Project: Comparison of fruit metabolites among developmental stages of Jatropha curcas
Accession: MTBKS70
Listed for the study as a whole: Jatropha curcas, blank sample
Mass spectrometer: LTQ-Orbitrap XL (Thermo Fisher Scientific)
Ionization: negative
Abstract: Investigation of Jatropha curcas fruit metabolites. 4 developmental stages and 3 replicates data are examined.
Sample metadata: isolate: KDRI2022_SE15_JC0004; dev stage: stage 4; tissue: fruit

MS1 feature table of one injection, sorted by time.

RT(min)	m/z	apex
44.81	381.263	7.5e4
44.90	1448.786	3.7e5
44.90	699.205	1.3e5
44.96	435.250	2.0e5
45.05	409.235	5.6e5
45.08	554.300	1.0e5
45.08	738.292	8.3e4
45.11	867.432	1.5e5
45.11	504.308	7.5e4
45.19	483.271	1.4e5
45.25	775.547	3.6e5
45.25	297.152	1.7e5
45.25	487.289	1.3e5
45.28	1049.286	3.0e5
45.28	339.199	8.0e4
45.40	579.282	2.5e5
45.67	505.255	1.2e5
45.81	907.725	1.2e5
45.87	1095.472	1.4e5
45.96	163.957	1.8e5
46.08	678.396	1.2e5
46.08	590.052	8.4e4
46.17	751.538	1.0e5
46.17	699.216	9.2e4
46.17	626.274	8.4e4
46.20	222.956	5.6e5
46.20	323.171	2.5e5
46.20	277.165	1.4e5
46.20	499.131	1.4e5
46.20	497.134	1.2e5
46.31	867.290	8.5e4
46.40	779.587	8.1e4
46.64	515.180	7.7e4
46.67	1181.757	8.4e4
46.70	863.445	5.6e5
46.70	1261.545	3.1e5
46.70	653.185	1.8e5
46.70	652.191	8.4e4
46.72	1073.797	1.9e5
46.78	651.188	2.8e5
